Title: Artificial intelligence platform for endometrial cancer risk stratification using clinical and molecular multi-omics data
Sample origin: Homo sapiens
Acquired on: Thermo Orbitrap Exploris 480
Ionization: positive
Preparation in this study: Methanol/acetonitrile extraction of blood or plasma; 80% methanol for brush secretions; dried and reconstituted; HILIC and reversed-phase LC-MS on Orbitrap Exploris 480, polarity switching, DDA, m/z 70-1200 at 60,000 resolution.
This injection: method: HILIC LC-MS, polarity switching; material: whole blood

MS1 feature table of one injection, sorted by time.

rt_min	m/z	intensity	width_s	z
1.51	766.528	5.3e5	3	-
1.52	92.734	2.3e6	13	-
1.52	92.510	1.5e6	13	-
1.52	874.566	1.4e6	10	-
1.52	868.525	9.5e5	11	1
1.52	862.629	5.9e5	14	-
1.52	818.508	5.6e5	8	-
1.54	849.559	3.6e6	9	1
1.54	585.289	3.1e6	14	1
1.54	629.315	2.7e6	11	-
1.54	847.543	2.7e6	13	-
1.54	481.262	1.6e6	13	1
1.54	748.527	1.6e6	11	-
1.54	88.290	1.4e6	13	-
1.54	244.264	9.1e5	13	-
1.54	88.402	8.6e5	14	-
1.54	592.390	7.1e5	8	-
1.54	279.094	6.2e5	5	-
1.54	795.658	5.3e5	5	-
1.55	497.236	4.0e6	13	-
1.55	114.066	7.7e5	30	-
1.56	765.562	1.0e6	13	-
1.56	228.269	8.5e5	9	-
1.56	504.338	7.8e5	7	-
1.57	74.060	1.4e6	13	-
1.57	332.331	1.2e6	3	-
1.57	234.207	8.1e5	6	-
1.57	613.340	6.8e5	16	-
1.57	749.530	6.4e5	7	-
1.57	630.318	6.2e5	11	-
1.58	848.556	6.1e6	10	-
1.58	90.067	5.0e6	13	-
1.58	89.843	4.2e6	16	-
1.58	820.584	3.2e6	11	1
1.58	242.285	2.8e6	5	-
1.58	90.179	2.8e6	13	-
1.58	89.955	2.3e6	20	-
1.58	870.600	1.5e6	8	1
1.58	498.239	1.1e6	11	-
1.58	769.478	1.0e6	10	-
1.58	92.286	7.3e5	16	-
1.58	88.066	7.1e5	13	-
1.58	90.290	6.7e5	9	-
1.58	818.562	5.9e5	13	-
1.59	838.627	2.7e6	17	1
1.59	459.280	1.6e6	15	-
1.59	202.180	8.6e5	4	-
1.60	92.062	7.1e5	11	-
1.61	822.595	1.1e6	14	-
1.62	214.253	3.2e6	18	1
1.63	806.469	2.5e6	11	1
1.63	116.071	2.2e6	11	-
1.63	592.390	6.9e5	7	-
1.63	150.058	5.4e5	11	-
1.63	285.124	5.2e5	6	-
1.65	86.060	4.4e6	19	-
1.65	304.300	4.2e6	4	1
1.65	548.364	8.3e5	17	-
1.66	93.837	7.4e5	12	-
1.67	705.486	1.6e6	3	2
1.67	163.148	7.2e5	11	-
1.67	795.568	7.1e5	9	-
1.67	785.452	6.5e5	16	-
1.68	503.306	1.5e6	16	-
1.68	259.283	1.1e6	11	-
1.68	807.671	1.1e6	11	-
1.68	312.362	8.7e5	3	-
1.68	85.511	6.7e5	13	-
1.68	201.644	6.2e5	9	-
1.69	796.581	4.5e6	12	1
1.69	724.527	1.0e6	17	-
1.69	168.113	7.8e5	21	-
1.70	86.729	1.1e6	6	-
1.71	97.076	1.5e6	14	-
1.71	334.295	8.8e5	8	-
1.72	169.134	1.4e6	47	-
1.72	453.368	1.3e6	9	-
1.72	85.399	1.0e6	15	-
1.74	792.550	2.7e6	11	1
1.74	89.395	1.1e6	19	-
1.74	89.507	6.9e5	16	-
1.76	814.622	2.3e6	15	1
1.76	87.176	2.0e6	9	-
1.76	591.461	1.0e6	2	-
1.76	673.341	9.6e5	18	-
1.76	705.488	8.6e5	5	-
1.77	284.331	1.0e6	3	-
1.77	157.076	7.7e5	13	-
1.77	195.644	6.7e5	15	-
1.77	244.264	6.1e5	7	-
1.79	85.076	6.9e5	10	-
1.79	428.374	6.0e5	4	-
1.80	200.237	2.8e6	9	-
1.80	782.493	2.4e6	13	-
1.80	266.173	1.7e6	4	-
1.80	783.478	1.3e6	13	-
1.80	82.053	9.3e5	32	-
1.80	172.087	8.8e5	32	-
1.80	186.222	6.8e5	13	-
1.80	470.392	6.7e5	15	-
